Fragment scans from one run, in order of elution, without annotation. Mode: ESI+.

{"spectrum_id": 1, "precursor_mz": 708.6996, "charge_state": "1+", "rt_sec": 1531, "peak_list": [[663.4072, 100], [690.6551, 35], [691.6741, 22], [689.6884, 9], [650.5471, 8], [672.6470, 7], [648.3823, 5], [661.8962, 5], [645.5305, 5], [607.2339, 4], [673.6918, 4], [634.5056, 4], [632.6876, 4], [579.3493, 3]]}

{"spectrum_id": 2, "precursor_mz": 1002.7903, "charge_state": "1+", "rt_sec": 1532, "peak_list": [[984.9305, 100], [983.9622, 82], [985.9585, 24], [941.8335, 22], [966.9186, 18], [942.8610, 17], [967.9360, 15], [738.6298, 14], [983.3430, 12], [966.0829, 12], [720.6944, 8], [955.7424, 7], [939.3715, 7], [926.0883, 7]]}

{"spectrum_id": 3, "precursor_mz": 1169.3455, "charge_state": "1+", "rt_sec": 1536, "peak_list": [[1152.0278, 100], [1152.9528, 72], [1124.3110, 28], [1153.8337, 28], [1110.0253, 25], [1096.0964, 21], [938.0940, 18], [899.8632, 17], [575.7417, 16], [1162.0507, 16], [1040.1078, 15], [934.2801, 15], [1138.0502, 14], [1010.2350, 14]]}

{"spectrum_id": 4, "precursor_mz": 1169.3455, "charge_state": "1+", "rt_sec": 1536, "peak_list": [[1151.0865, 100], [1152.0835, 16], [1133.0992, 11], [1108.9529, 7], [1094.3612, 6], [1039.1564, 5], [710.9482, 5], [628.4496, 5], [925.7770, 5], [1123.0471, 5], [1125.3226, 5], [529.4846, 4], [1008.5389, 4], [543.1713, 4]]}

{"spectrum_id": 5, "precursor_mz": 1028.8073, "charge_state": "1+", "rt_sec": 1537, "peak_list": [[1011.0029, 100], [1010.0951, 69], [764.5630, 42], [993.0684, 30], [968.8360, 26], [1009.3171, 25], [504.2141, 20], [967.0952, 19], [746.6266, 18], [991.9249, 17], [1012.0080, 13], [982.0771, 12], [911.0720, 10], [966.1804, 10]]}

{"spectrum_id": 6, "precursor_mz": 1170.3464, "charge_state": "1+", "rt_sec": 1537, "peak_list": [[1153.9990, 100], [1112.1545, 27], [1155.1991, 21], [1025.9799, 17], [1002.0505, 16], [983.0395, 13], [1092.0367, 13], [1074.1710, 13], [1136.2130, 11], [1101.0583, 9], [799.8208, 9], [1113.1356, 9], [1068.1104, 8], [579.6446, 8]]}

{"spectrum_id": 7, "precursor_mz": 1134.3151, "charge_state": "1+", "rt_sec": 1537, "peak_list": [[1116.1660, 100], [431.0826, 94], [430.1297, 63], [432.1458, 45], [1117.2600, 41], [433.0534, 39], [356.1083, 38], [523.3533, 38], [359.0930, 34], [357.1175, 29], [355.1682, 20], [1072.2306, 19], [1098.2798, 18], [506.2038, 16]]}

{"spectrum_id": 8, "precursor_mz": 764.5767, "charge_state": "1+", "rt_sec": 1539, "peak_list": [[746.6644, 100], [745.7595, 44], [747.5774, 37], [704.6600, 18], [729.6262, 15], [728.6370, 14], [703.6932, 11], [690.5117, 8], [705.8575, 8], [701.6077, 8], [706.6870, 7], [718.6985, 7], [623.6490, 6], [622.8631, 6]]}

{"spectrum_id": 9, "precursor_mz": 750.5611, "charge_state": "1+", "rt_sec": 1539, "peak_list": [[732.6599, 100], [731.7150, 69], [733.7080, 44], [714.6453, 20], [690.5988, 19], [715.7001, 18], [689.7914, 15], [713.6893, 13], [663.5784, 12], [687.8946, 12], [387.3346, 10], [364.2252, 9], [705.8203, 7], [560.5120, 6]]}

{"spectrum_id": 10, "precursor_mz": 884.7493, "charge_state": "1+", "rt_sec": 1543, "peak_list": [[866.8831, 100], [183.9716, 95], [865.8373, 84], [824.7905, 21], [867.7201, 13], [848.8518, 10], [848.1183, 10], [825.7339, 8], [823.9601, 8], [796.7996, 7], [822.9385, 6], [838.8378, 6], [826.7792, 6], [821.9170, 5]]}

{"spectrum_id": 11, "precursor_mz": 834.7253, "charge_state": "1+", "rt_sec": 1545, "peak_list": [[184.0005, 100], [185.0207, 27], [816.7115, 20], [185.9915, 10], [815.8782, 7], [774.5223, 4], [817.6762, 3], [798.8215, 2], [595.5807, 2], [806.8251, 2], [799.8637, 1], [738.6406, 1], [714.6224, 1], [596.6555, 1]]}

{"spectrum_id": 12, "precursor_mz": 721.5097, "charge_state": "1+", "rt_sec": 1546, "peak_list": [[703.6285, 100], [661.3783, 73], [702.5972, 56], [704.6075, 16], [685.6637, 15], [665.4196, 9], [684.8770, 9], [184.1043, 8], [658.7064, 8], [664.6359, 6], [675.6915, 5], [663.4951, 5], [659.8699, 5], [643.6379, 5]]}

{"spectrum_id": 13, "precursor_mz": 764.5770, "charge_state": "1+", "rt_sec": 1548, "peak_list": [[746.6432, 100], [745.7261, 51], [747.6676, 26], [704.6968, 15], [623.5758, 15], [729.7380, 14], [728.6744, 14], [703.8832, 9], [718.6854, 9], [634.5206, 8], [727.8817, 7], [732.7027, 6], [701.6136, 6], [706.6902, 5]]}

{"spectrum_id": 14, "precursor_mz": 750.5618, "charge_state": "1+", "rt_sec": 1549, "peak_list": [[732.6747, 100], [731.7583, 46], [733.6697, 33], [451.3597, 18], [575.5145, 12], [479.3754, 11], [663.5843, 11], [692.5525, 10], [714.6243, 10], [715.6492, 10], [561.5484, 8], [690.5511, 8], [691.6560, 7], [713.6785, 7]]}

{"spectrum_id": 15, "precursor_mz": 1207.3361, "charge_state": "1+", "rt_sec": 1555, "peak_list": [[431.1353, 100], [429.1167, 80], [355.0508, 65], [356.0954, 63], [281.0746, 62], [357.1227, 62], [430.2631, 60], [341.1322, 52], [1189.2498, 52], [432.1845, 49], [504.1962, 44], [506.1558, 43], [433.1450, 40], [342.0711, 39]]}

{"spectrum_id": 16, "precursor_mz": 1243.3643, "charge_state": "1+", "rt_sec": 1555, "peak_list": [[1226.1005, 100], [1154.3390, 21], [625.3839, 19], [1145.2518, 18], [1186.1771, 18], [1184.8026, 17], [1227.1814, 14], [729.7975, 13], [985.8954, 12], [1203.9532, 12], [1208.6576, 11], [557.9910, 11], [1224.8248, 11], [773.8789, 11]]}

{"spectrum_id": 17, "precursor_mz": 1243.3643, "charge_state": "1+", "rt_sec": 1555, "peak_list": [[1225.0458, 100], [1226.0497, 38], [1061.2533, 14], [1138.5238, 11], [1183.1241, 11], [972.0932, 10], [1185.4645, 10], [1085.2543, 10], [1116.6437, 9], [1119.1121, 8], [1041.3364, 8], [1182.3292, 8], [872.3842, 8], [1113.2148, 7]]}

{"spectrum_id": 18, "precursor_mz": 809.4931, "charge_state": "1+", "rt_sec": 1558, "peak_list": [[435.2713, 100], [417.3956, 55], [791.8077, 55], [790.7723, 24], [340.0530, 13], [749.6559, 6], [792.7396, 4], [781.7335, 3], [375.2402, 3], [753.5237, 3], [305.3178, 3], [765.9464, 3], [765.2574, 3], [435.9213, 3]]}

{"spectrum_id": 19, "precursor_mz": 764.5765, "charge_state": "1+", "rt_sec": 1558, "peak_list": [[746.7438, 100], [746.0105, 56], [747.6883, 38], [704.6901, 25], [728.3518, 20], [729.8024, 17], [706.7175, 9], [623.5681, 8], [705.9066, 8], [690.6618, 8], [663.6274, 7], [701.6961, 7], [668.8948, 6], [729.0248, 6]]}

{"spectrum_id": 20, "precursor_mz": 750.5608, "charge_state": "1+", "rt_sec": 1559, "peak_list": [[732.6485, 100], [731.6375, 72], [733.5767, 41], [663.4890, 18], [715.6699, 16], [364.2525, 12], [689.6303, 12], [714.6599, 10], [690.6954, 8], [521.5316, 8], [705.8171, 8], [687.7280, 7], [672.8444, 6], [703.8539, 6]]}

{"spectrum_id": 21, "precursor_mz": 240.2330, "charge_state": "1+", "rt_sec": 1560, "peak_list": [[100.1382, 100], [222.1757, 68], [223.2653, 52], [194.2346, 40], [150.1969, 35], [180.2217, 35], [155.0958, 30], [208.2576, 28], [168.2006, 21], [123.1543, 20], [154.1812, 18], [182.2370, 18], [207.1832, 15], [164.1809, 14]]}

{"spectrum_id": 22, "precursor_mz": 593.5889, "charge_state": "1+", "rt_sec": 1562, "peak_list": [[575.5208, 100], [574.6390, 50], [593.5960, 24], [537.1676, 21], [557.4761, 19], [281.0622, 16], [533.4551, 16], [337.2781, 15], [576.4319, 14], [547.4436, 11], [297.2651, 10], [155.1980, 9], [197.1610, 8], [239.0937, 7]]}

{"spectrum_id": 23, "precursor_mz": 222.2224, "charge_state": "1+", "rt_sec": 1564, "peak_list": [[204.2444, 100], [180.1940, 27], [205.1205, 27], [164.1601, 19], [124.1213, 15], [166.1664, 14], [165.2096, 13], [194.0823, 12], [163.0937, 10], [136.0731, 9], [162.1379, 7], [110.1020, 6], [178.2083, 6], [122.9774, 6]]}

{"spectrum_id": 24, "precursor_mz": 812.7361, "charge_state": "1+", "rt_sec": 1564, "peak_list": [[513.4223, 100], [539.4347, 37], [577.5199, 15], [794.7785, 11], [793.7684, 4], [795.6674, 2], [752.7645, 1], [201.2212, 1]]}

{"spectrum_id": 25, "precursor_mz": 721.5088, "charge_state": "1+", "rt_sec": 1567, "peak_list": [[703.6167, 100], [702.6253, 56], [661.5464, 42], [704.6530, 21], [660.9050, 21], [665.4358, 14], [685.5962, 13], [675.5966, 10], [605.2496, 9], [684.5878, 7], [664.5806, 7], [643.5668, 6], [632.6849, 6], [659.6878, 6]]}

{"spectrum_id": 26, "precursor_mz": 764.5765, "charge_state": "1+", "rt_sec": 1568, "peak_list": [[493.4573, 100], [746.7131, 52], [465.4423, 50], [575.4332, 49], [747.6857, 44], [547.5776, 35], [745.8407, 27], [521.4718, 18], [704.6297, 12], [729.6732, 11], [519.5622, 9], [728.6400, 9], [703.8327, 6], [701.7518, 6]]}

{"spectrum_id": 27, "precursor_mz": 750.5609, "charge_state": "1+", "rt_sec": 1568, "peak_list": [[732.6588, 100], [731.6217, 54], [733.7401, 35], [714.7021, 23], [715.6684, 20], [690.7053, 15], [663.6064, 11], [689.7242, 11], [687.7378, 10], [364.3275, 9], [673.7222, 8], [692.5534, 7], [632.7051, 6], [705.5740, 6]]}

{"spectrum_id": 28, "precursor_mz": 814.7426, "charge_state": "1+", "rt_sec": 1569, "peak_list": [[796.8150, 100], [514.4850, 78], [515.4650, 71], [541.4718, 35], [513.5092, 32], [540.4895, 29], [795.9360, 22], [797.7398, 21], [579.4944, 19], [539.5379, 13], [578.5612, 12], [778.7574, 11], [754.7368, 10], [493.5474, 7]]}

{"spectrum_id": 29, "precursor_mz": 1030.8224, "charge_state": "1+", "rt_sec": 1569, "peak_list": [[1012.9537, 100], [1011.9973, 53], [766.6400, 21], [995.0054, 17], [971.0041, 16], [1013.9852, 14], [970.0110, 12], [984.8636, 8], [994.0414, 7], [942.9556, 6], [967.8992, 6], [968.9722, 6], [973.0447, 5], [996.8459, 5]]}

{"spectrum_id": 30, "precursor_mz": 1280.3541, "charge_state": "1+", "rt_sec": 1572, "peak_list": [[355.0589, 100], [357.0310, 82], [431.0074, 61], [281.0883, 60], [430.1671, 55], [356.0372, 53], [428.9780, 52], [504.0530, 48], [341.0878, 40], [505.0976, 36], [343.1160, 35], [432.1573, 33], [282.0754, 32], [358.0306, 30]]}

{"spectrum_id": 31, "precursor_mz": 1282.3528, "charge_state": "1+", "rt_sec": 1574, "peak_list": [[1282.3596, 100], [355.0754, 35], [429.1575, 35], [505.0742, 33], [431.1342, 33], [432.0593, 31], [430.0329, 29], [1264.3391, 27], [357.0119, 23], [356.0466, 22], [283.0658, 20], [281.0824, 19], [343.0931, 15], [282.0532, 14]]}

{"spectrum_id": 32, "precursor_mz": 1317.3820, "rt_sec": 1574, "peak_list": [[1299.1028, 100], [1256.9918, 15], [1281.3049, 15], [1076.4672, 11], [1229.2073, 11], [1263.6841, 11], [1258.5897, 11], [1230.4258, 11], [772.0974, 10], [1246.3741, 9], [1019.1303, 9], [987.1920, 8], [1273.3323, 8], [1272.4054, 8]]}

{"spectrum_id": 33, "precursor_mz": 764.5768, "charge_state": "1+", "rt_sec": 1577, "peak_list": [[493.4028, 100], [746.6393, 96], [549.4982, 78], [467.4604, 54], [575.5684, 47], [745.6840, 40], [747.6774, 39], [547.5181, 39], [521.4840, 32], [519.5797, 24], [729.7631, 20], [491.4286, 19], [465.3794, 18], [728.7098, 17]]}

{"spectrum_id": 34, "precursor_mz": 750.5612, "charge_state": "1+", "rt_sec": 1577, "peak_list": [[732.6724, 100], [731.7069, 75], [733.6891, 39], [689.7585, 22], [690.6269, 18], [715.7425, 18], [713.5842, 15], [714.6152, 15], [687.7426, 12], [662.5864, 11], [688.8568, 11], [663.5134, 11], [704.7568, 10], [364.2898, 7]]}

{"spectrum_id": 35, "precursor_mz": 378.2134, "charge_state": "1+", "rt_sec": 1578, "peak_list": [[360.2904, 100], [361.2035, 18], [359.2175, 11], [318.2622, 11], [123.1073, 9], [336.3332, 9], [320.3728, 8], [332.3380, 8], [342.1335, 7], [111.1382, 6], [343.1524, 5], [99.0426, 5], [321.3910, 5], [115.1455, 5]]}

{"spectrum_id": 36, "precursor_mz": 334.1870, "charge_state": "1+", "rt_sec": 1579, "peak_list": [[316.1996, 100], [317.1418, 36], [274.1837, 13], [171.0214, 11], [97.1072, 11], [123.0755, 10], [180.0793, 10], [306.3002, 9], [113.1074, 9], [219.9868, 9], [109.1276, 9], [149.1382, 8], [167.0600, 8], [276.2296, 8]]}

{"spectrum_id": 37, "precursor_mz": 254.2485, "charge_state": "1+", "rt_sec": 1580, "peak_list": [[236.1363, 100], [100.1090, 65], [237.1291, 35], [137.1443, 23], [155.1640, 22], [196.0757, 22], [218.2278, 21], [194.1939, 20], [168.1707, 19], [179.0140, 19], [208.2481, 18], [164.1423, 15], [169.1487, 9], [150.1474, 8]]}

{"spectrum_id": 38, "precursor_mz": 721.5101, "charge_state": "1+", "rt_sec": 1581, "peak_list": [[703.5816, 100], [702.6602, 65], [661.5469, 58], [704.5200, 26], [660.9084, 19], [685.6122, 15], [665.4499, 12], [675.6117, 11], [684.7471, 9], [659.7807, 8], [605.4180, 7], [686.6395, 6], [712.8214, 6], [664.6251, 6]]}

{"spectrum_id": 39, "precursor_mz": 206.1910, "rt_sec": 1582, "peak_list": [[188.1988, 100], [189.1208, 76], [148.1119, 21], [136.0845, 21], [95.1298, 16], [122.1241, 14], [164.0942, 14], [124.1585, 13], [163.1926, 10], [134.0864, 10], [174.1750, 7], [141.1239, 5], [160.1967, 3], [147.1384, 3]]}

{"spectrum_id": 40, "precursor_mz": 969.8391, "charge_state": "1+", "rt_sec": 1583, "peak_list": [[951.9352, 100], [685.6063, 71], [950.9566, 61], [952.8256, 23], [623.4891, 19], [624.5382, 19], [909.9113, 18], [933.9470, 15], [932.9055, 9], [684.9422, 9], [881.8649, 8], [908.0124, 6], [923.9217, 6], [908.9046, 5]]}

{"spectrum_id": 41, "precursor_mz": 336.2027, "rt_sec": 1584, "peak_list": [[318.1363, 100], [319.2315, 33], [276.1075, 23], [300.2238, 15], [222.1711, 14], [301.1237, 10], [278.1610, 9], [123.0857, 9], [164.1589, 9], [248.2768, 7], [169.1695, 7], [237.2620, 6], [290.2708, 6], [97.1365, 5]]}

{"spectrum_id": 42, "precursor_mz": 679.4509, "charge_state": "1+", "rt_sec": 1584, "peak_list": [[661.5285, 100], [623.3560, 53], [660.8400, 20], [662.4672, 18], [567.2481, 10], [605.3000, 9], [607.3901, 6], [619.5020, 3], [551.3761, 2], [643.6174, 1], [621.8330, 1], [633.5971, 1], [618.6102, 1], [624.1082, 1]]}

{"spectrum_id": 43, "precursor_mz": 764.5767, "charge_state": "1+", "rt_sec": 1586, "peak_list": [[746.6981, 100], [745.7300, 43], [747.7576, 38], [549.6837, 34], [493.5269, 29], [729.6969, 26], [523.5425, 24], [577.6165, 18], [495.5329, 17], [704.7432, 17], [521.5156, 16], [728.1915, 14], [491.4819, 14], [519.6155, 14]]}

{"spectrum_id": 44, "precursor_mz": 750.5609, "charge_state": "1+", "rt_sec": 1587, "peak_list": [[732.6693, 100], [731.6897, 78], [733.6058, 45], [690.5955, 22], [715.7007, 17], [687.7371, 17], [663.5366, 16], [714.1381, 13], [714.7876, 12], [689.5779, 10], [704.6832, 10], [390.3161, 9], [662.6633, 8], [650.4174, 8]]}

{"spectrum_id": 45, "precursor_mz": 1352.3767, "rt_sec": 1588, "peak_list": [[429.0155, 100], [355.0513, 86], [503.1173, 42], [280.9759, 42], [340.9568, 41], [430.0490, 40], [356.1104, 34], [357.1094, 29], [431.0213, 24], [505.1407, 22], [324.9149, 19], [504.0820, 16], [342.0691, 16], [1317.8278, 12]]}

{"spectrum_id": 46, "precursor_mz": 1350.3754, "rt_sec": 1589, "peak_list": [[355.0716, 100], [299.0630, 75], [221.0854, 68], [359.0305, 54], [225.0440, 50], [281.0530, 45], [149.0456, 45], [239.0957, 44], [415.0385, 31], [429.0921, 29], [341.0195, 26], [285.0110, 21], [400.9857, 13], [167.0565, 12]]}

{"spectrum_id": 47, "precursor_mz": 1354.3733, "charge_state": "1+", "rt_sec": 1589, "peak_list": [[355.1182, 100], [431.0060, 97], [429.0117, 83], [430.0296, 78], [341.0268, 64], [503.1047, 56], [357.0149, 55], [356.1137, 46], [281.0172, 43], [1318.7682, 42], [504.1539, 41], [343.1590, 40], [504.9483, 38], [357.9993, 37]]}

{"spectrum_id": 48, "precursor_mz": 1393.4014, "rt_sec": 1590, "peak_list": [[1375.2014, 100], [1348.7555, 28], [1376.3777, 25], [1349.4679, 24], [1357.5364, 22], [1008.0452, 20], [821.4465, 19], [1333.3025, 17], [1315.9264, 17], [1259.0535, 15], [586.7375, 14], [1192.6602, 14], [1189.2572, 14], [1346.2177, 13]]}

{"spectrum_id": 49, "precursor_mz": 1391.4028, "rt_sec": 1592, "peak_list": [[1373.3854, 100], [1374.3387, 63], [1372.5325, 52], [1331.3108, 35], [1329.4532, 26], [1355.3853, 26], [1273.4773, 22], [813.0831, 16], [1332.3695, 15], [1124.1670, 15], [490.7144, 14], [1278.4296, 13], [647.0261, 13], [1021.3379, 12]]}

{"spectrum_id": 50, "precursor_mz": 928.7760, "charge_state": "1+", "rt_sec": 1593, "peak_list": [[910.8925, 100], [909.9119, 67], [911.7477, 17], [892.9489, 16], [868.8309, 15], [867.8740, 10], [892.0394, 8], [881.9852, 7], [866.9902, 5], [854.8709, 5], [870.8309, 5], [839.8326, 4], [894.0283, 4], [882.9702, 4]]}

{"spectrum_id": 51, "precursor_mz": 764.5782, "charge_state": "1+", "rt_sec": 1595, "peak_list": [[746.6276, 100], [745.7234, 46], [747.6444, 27], [704.7012, 24], [495.5118, 20], [729.5911, 19], [728.5961, 16], [523.5415, 13], [551.6058, 13], [623.6886, 10], [703.8486, 10], [706.6229, 10], [727.8223, 7], [705.8279, 7]]}

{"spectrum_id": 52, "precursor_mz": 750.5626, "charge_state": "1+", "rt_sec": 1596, "peak_list": [[732.6788, 100], [731.6190, 57], [733.7183, 44], [715.7345, 28], [714.5567, 15], [690.6670, 14], [494.5667, 10], [663.6249, 10], [687.6256, 10], [451.4476, 9], [364.3150, 7], [688.6754, 7], [707.7126, 7], [522.5643, 6]]}

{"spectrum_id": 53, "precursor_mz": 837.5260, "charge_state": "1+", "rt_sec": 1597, "peak_list": [[463.4775, 100], [819.8329, 100], [445.4304, 77], [818.8091, 48], [462.8060, 29], [339.8683, 22], [777.4985, 20], [778.6219, 8], [801.7798, 8], [820.9420, 7], [319.3683, 6], [775.8509, 6], [791.7731, 5], [755.6940, 5]]}

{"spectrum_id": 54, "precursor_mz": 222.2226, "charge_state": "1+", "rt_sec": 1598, "peak_list": [[204.1594, 100], [180.1358, 56], [205.2003, 40], [180.8969, 19], [187.1848, 12], [122.1179, 11], [112.0628, 11], [162.1680, 9], [138.1382, 8], [127.1040, 8], [147.1852, 7], [107.9291, 7], [133.0876, 6], [189.0957, 5]]}

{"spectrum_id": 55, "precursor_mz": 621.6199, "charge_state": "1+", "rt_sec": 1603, "peak_list": [[603.5379, 100], [621.6130, 53], [561.3682, 21], [585.4239, 16], [347.3482, 15], [365.2686, 15], [602.6920, 15], [309.1784, 15], [604.5392, 13], [225.1676, 13], [239.1301, 12], [183.1372, 11], [297.2389, 11], [565.4739, 9]]}

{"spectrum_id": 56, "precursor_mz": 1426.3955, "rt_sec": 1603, "peak_list": [[429.0051, 100], [355.0134, 75], [502.9997, 46], [430.2035, 36], [341.0238, 33], [356.1432, 31], [431.1219, 28], [504.1620, 23], [357.0809, 19], [341.9352, 19], [326.9161, 12], [369.2131, 11], [325.0408, 11], [1391.7268, 10]]}

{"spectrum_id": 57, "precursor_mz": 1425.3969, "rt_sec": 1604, "peak_list": [[429.0578, 100], [355.1434, 94], [430.1562, 40], [340.9258, 38], [502.9935, 36], [356.0521, 26], [504.0564, 23], [324.9677, 17], [327.0441, 12], [1392.1637, 10], [1390.5869, 9], [428.4231, 8], [325.8948, 8], [576.9319, 8]]}

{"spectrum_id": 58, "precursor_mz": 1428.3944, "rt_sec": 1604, "peak_list": [[429.0053, 100], [355.0802, 95], [340.9865, 65], [430.0615, 56], [431.0744, 48], [357.0451, 45], [356.1196, 39], [504.1835, 38], [432.1094, 35], [505.0971, 25], [506.1834, 24], [358.0634, 24], [502.9852, 23], [1394.3694, 20]]}

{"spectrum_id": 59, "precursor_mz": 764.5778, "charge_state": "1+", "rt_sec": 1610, "peak_list": [[746.7054, 100], [508.4583, 31], [745.7139, 28], [747.6786, 19], [729.7154, 11], [701.6761, 11], [728.7422, 10], [704.0439, 10], [704.8286, 8], [526.5536, 8], [702.8618, 7], [700.7825, 6], [705.7807, 6], [706.5532, 5]]}

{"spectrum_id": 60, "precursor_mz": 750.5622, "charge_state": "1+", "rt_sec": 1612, "peak_list": [[732.7253, 100], [731.7079, 74], [733.7223, 38], [714.8036, 21], [663.6735, 17], [715.7170, 15], [687.7230, 12], [689.6398, 11], [690.6290, 11], [692.7473, 8], [364.3560, 8], [662.7090, 7], [713.5899, 7], [706.6386, 7]]}

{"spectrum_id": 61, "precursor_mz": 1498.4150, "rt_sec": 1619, "peak_list": [[429.0392, 100], [354.9849, 96], [341.0074, 60], [503.0015, 55], [324.9229, 21], [415.1434, 13], [1464.2441, 10], [327.0126, 9], [577.1486, 8], [369.2176, 6], [1462.9330, 6], [1481.2427, 5], [576.1560, 4], [1020.7207, 4]]}

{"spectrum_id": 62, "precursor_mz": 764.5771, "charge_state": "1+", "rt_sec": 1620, "peak_list": [[746.6379, 100], [745.6787, 41], [747.6288, 33], [704.6306, 15], [729.6950, 13], [728.7661, 11], [663.5338, 8], [701.7002, 8], [623.6533, 6], [702.9260, 6], [705.9222, 6], [703.7414, 6], [735.4987, 6], [721.7919, 5]]}

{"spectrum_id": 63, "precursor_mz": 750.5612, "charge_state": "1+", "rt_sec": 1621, "peak_list": [[732.6534, 100], [731.6685, 50], [733.6603, 37], [663.4149, 19], [715.7177, 14], [690.6866, 13], [714.6118, 12], [687.7386, 10], [689.6779, 9], [676.6595, 7], [704.0507, 6], [697.6737, 6], [479.5455, 6], [630.7608, 6]]}

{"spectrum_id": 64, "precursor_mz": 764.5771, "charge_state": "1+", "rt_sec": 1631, "peak_list": [[746.6265, 100], [745.7020, 43], [747.7231, 41], [704.6068, 23], [728.6375, 15], [729.8135, 14], [649.6649, 8], [663.6637, 8], [646.5931, 8], [702.6550, 8], [576.5873, 7], [706.6905, 6], [734.3401, 6], [703.8779, 6]]}

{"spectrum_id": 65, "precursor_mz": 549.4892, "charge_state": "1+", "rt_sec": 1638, "peak_list": [[549.4832, 100], [95.0859, 72], [109.1016, 48], [97.1015, 39], [123.1174, 33], [121.1017, 32], [135.1174, 29], [111.1173, 21], [137.1331, 19], [149.1331, 15], [237.2225, 13], [211.2067, 13], [265.2534, 12], [239.2381, 11]]}

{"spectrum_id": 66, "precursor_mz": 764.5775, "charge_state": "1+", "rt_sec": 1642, "peak_list": [[746.7681, 100], [745.9968, 56], [747.7998, 30], [704.5480, 20], [728.6642, 17], [729.6740, 13], [745.1750, 8], [665.6627, 8], [706.6547, 7], [719.6812, 6], [720.7316, 6], [705.4438, 6], [736.6932, 5], [675.5786, 5]]}

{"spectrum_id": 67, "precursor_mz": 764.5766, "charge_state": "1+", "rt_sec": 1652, "peak_list": [[746.7099, 100], [746.0078, 79], [747.7510, 40], [728.4974, 32], [729.6159, 26], [704.5915, 22], [688.6607, 9], [701.7394, 9], [703.7924, 8], [690.5803, 8], [732.4961, 7], [663.5276, 7], [720.6864, 7], [718.7197, 7]]}

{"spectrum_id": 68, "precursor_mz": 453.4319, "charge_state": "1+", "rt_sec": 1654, "peak_list": [[197.0993, 100], [435.3456, 43], [297.3427, 26], [179.1238, 22], [123.1616, 19], [109.0126, 17], [141.1480, 14], [239.2712, 14], [393.3558, 11], [434.4194, 7], [365.3887, 7], [436.4037, 7], [95.0926, 6], [137.0397, 6]]}

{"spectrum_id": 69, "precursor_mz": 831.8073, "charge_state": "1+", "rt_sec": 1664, "peak_list": [[572.5762, 100], [571.6079, 84], [570.6353, 24], [525.4838, 23], [524.4988, 22], [523.5126, 9], [814.8333, 7], [813.9426, 3], [569.7435, 2], [549.5529, 2], [575.6346, 1], [603.5901, 1]]}

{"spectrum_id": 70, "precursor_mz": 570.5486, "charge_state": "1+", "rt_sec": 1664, "peak_list": [[272.2670, 100], [225.1498, 54], [254.2815, 20], [299.2393, 14], [328.3024, 12], [271.3025, 10], [135.0705, 9], [496.4862, 9], [149.1632, 7], [137.1471, 5], [207.1984, 4], [123.1526, 4], [172.2169, 4], [151.0829, 4]]}

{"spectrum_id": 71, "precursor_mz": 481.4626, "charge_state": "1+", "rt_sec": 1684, "peak_list": [[463.4214, 100], [197.1633, 45], [225.1488, 44], [445.3579, 21], [207.2471, 19], [297.3085, 19], [123.1448, 19], [421.4090, 16], [325.2382, 14], [435.4009, 13], [239.2285, 13], [137.0849, 11], [179.1186, 10], [169.1817, 9]]}

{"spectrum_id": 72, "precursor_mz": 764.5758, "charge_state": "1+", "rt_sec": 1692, "peak_list": [[746.6599, 100], [745.8421, 70], [747.6421, 51], [728.5921, 29], [729.7372, 27], [704.5963, 18], [706.4935, 16], [702.8887, 12], [623.5870, 12], [727.6797, 10], [718.6246, 9], [174.9834, 9], [703.8706, 8], [664.5818, 8]]}

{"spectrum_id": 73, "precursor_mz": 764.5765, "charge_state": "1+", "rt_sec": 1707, "peak_list": [[746.6353, 100], [745.6614, 37], [747.7222, 27], [729.7605, 16], [704.5450, 16], [728.7523, 14], [727.9365, 8], [710.6990, 8], [675.6183, 7], [720.7405, 6], [730.6317, 6], [703.6139, 6], [663.5383, 6], [734.4862, 5]]}

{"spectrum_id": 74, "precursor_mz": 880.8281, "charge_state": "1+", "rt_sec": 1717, "peak_list": [[579.6069, 100], [607.6126, 93], [578.6045, 82], [606.6296, 80], [581.5997, 65], [580.6137, 62], [577.5661, 26], [605.7103, 21], [553.5339, 17], [863.7945, 16], [552.5429, 16], [862.8662, 8], [551.6056, 6], [634.7346, 3]]}

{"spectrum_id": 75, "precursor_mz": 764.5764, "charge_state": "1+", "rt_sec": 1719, "peak_list": [[102.1281, 100], [123.1166, 6], [184.0739, 6], [274.2067, 4], [98.0152, 4], [97.0653, 4], [639.2592, 3], [193.9281, 3], [327.8085, 3], [173.9765, 3], [419.4854, 3], [293.0459, 3], [441.1140, 3], [137.0964, 3]]}

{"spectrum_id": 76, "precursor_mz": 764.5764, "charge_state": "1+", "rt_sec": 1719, "peak_list": [[746.6707, 100], [745.8923, 33], [747.6747, 30], [728.8718, 14], [704.6699, 11], [729.7142, 11], [686.5930, 8], [690.5424, 8], [720.8516, 7], [649.2267, 7], [578.3354, 7], [574.5300, 7], [676.8567, 6], [706.7131, 5]]}

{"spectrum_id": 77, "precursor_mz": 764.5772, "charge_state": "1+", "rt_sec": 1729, "peak_list": [[746.6570, 100], [747.7313, 40], [745.8945, 26], [729.8070, 20], [728.6916, 18], [704.7800, 12], [686.9600, 10], [532.5862, 8], [703.6680, 7], [727.8978, 7], [663.6017, 6], [705.6756, 6], [620.5517, 5], [572.5845, 5]]}

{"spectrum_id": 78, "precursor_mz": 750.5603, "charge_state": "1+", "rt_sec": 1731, "peak_list": [[732.6600, 100], [731.6694, 60], [733.6485, 36], [690.5986, 18], [714.6158, 17], [715.7111, 11], [692.4868, 9], [713.6373, 8], [688.8638, 8], [689.6656, 7], [663.6258, 6], [672.7592, 6], [550.5477, 6], [687.8557, 6]]}

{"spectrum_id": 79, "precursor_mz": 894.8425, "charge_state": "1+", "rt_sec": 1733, "peak_list": [[593.6264, 100], [592.6271, 88], [607.6460, 57], [606.6418, 48], [594.6350, 44], [595.6345, 43], [621.6544, 40], [620.6616, 35], [591.5998, 29], [579.5999, 24], [876.9058, 18], [581.6951, 18], [605.6823, 18], [578.6109, 18]]}

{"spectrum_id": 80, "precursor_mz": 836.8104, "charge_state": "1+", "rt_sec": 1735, "peak_list": [[102.1284, 100], [184.0741, 96], [123.0813, 71], [718.5355, 62], [177.1608, 52], [680.5226, 50], [711.0740, 48], [771.8569, 46], [776.5600, 44], [241.8778, 43], [99.0956, 42], [175.1499, 42], [428.8085, 40], [95.0858, 39]]}

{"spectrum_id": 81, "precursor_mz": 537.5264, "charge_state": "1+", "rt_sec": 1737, "peak_list": [[519.4335, 100], [281.2588, 69], [297.2653, 45], [225.2079, 39], [263.2383, 33], [127.1409, 24], [169.1418, 23], [501.3345, 22], [141.0897, 20], [477.3520, 19], [520.3994, 18], [122.9490, 16], [518.5280, 16], [239.2407, 16]]}

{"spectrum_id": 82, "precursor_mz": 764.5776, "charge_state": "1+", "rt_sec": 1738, "peak_list": [[746.6349, 100], [745.6289, 34], [747.6434, 32], [704.6939, 15], [729.6082, 12], [728.4484, 10], [702.6108, 8], [616.5026, 6], [676.7845, 5], [632.5443, 5], [711.6746, 5], [677.9014, 5], [730.8113, 4], [718.8894, 4]]}

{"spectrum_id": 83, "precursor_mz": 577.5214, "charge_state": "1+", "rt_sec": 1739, "peak_list": [[577.5148, 100], [95.0859, 73], [109.1016, 54], [97.1015, 50], [123.1173, 34], [121.1017, 31], [135.1173, 29], [265.2537, 24], [111.1173, 23], [149.1331, 18], [239.2380, 17], [137.1331, 16], [247.2431, 14], [151.1488, 12]]}

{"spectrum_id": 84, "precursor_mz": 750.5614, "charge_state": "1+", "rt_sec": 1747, "peak_list": [[732.6944, 100], [731.8401, 71], [733.7048, 34], [714.7494, 25], [690.6658, 19], [663.5408, 12], [662.5959, 10], [715.6910, 9], [687.6061, 9], [620.4882, 8], [657.5793, 7], [641.6564, 7], [713.5380, 7], [672.6389, 6]]}

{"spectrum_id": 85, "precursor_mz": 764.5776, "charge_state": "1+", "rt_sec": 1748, "peak_list": [[746.6595, 100], [745.8987, 55], [747.7101, 28], [704.6661, 24], [728.4160, 13], [729.6510, 12], [703.8550, 10], [690.7842, 9], [686.5275, 8], [736.7943, 7], [730.7009, 7], [732.7482, 7], [701.8477, 6], [632.4611, 6]]}

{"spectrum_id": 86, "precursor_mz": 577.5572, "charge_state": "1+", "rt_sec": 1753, "peak_list": [[559.5065, 100], [577.5488, 20], [558.5339, 17], [265.2460, 14], [560.4913, 14], [541.4865, 13], [517.4231, 13], [531.4504, 9], [321.3731, 6], [239.2334, 5], [489.5048, 5], [503.5016, 5], [519.4586, 4], [516.5718, 3]]}

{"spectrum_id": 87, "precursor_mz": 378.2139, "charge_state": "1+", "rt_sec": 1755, "peak_list": [[360.2557, 100], [361.2253, 15], [318.2885, 13], [342.2129, 8], [320.2872, 7], [97.1307, 7], [123.1525, 6], [247.9878, 5], [336.3855, 5], [304.2557, 5], [334.3517, 5], [115.0114, 5], [332.3659, 4], [319.2258, 4]]}

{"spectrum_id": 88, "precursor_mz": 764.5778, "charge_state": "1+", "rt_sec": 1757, "peak_list": [[746.6150, 100], [745.7936, 60], [747.6451, 44], [704.5856, 34], [729.6924, 19], [728.8468, 11], [706.7032, 10], [718.7791, 10], [701.4619, 10], [690.7275, 9], [728.0831, 9], [619.6207, 9], [574.5988, 9], [633.9911, 8]]}

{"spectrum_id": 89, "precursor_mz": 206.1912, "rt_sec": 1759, "peak_list": [[178.1169, 100], [188.9745, 68], [136.1331, 65], [163.1966, 53], [164.1916, 49], [162.1544, 37], [125.1688, 32], [94.0516, 30], [123.0666, 26], [122.1596, 22], [133.0781, 18], [147.0615, 17], [124.0357, 8], [187.0285, 7]]}

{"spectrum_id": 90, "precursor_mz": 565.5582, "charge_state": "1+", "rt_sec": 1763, "peak_list": [[547.5118, 100], [546.6726, 27], [529.4866, 22], [309.2876, 22], [519.4957, 20], [548.4719, 19], [505.4553, 19], [253.2967, 13], [281.1835, 12], [297.3678, 10], [155.1118, 10], [127.1462, 10], [501.5564, 8], [507.3775, 8]]}

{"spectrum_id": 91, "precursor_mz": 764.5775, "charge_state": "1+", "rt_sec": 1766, "peak_list": [[746.5699, 100], [745.6770, 27], [747.6674, 24], [704.5422, 17], [728.6358, 15], [729.7843, 14], [727.6667, 11], [634.5347, 7], [676.8942, 6], [706.2548, 6], [702.5618, 5], [665.8107, 4], [718.6498, 4], [650.9544, 4]]}

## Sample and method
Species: Homo sapiens
Instrument: LTQ Orbitrap Velos
Sample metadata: strain: HEK293T-ACE2; treatment: SARS-CoV-2 infection (USA-WA1/2020); time: 24 h; material: cells
Title: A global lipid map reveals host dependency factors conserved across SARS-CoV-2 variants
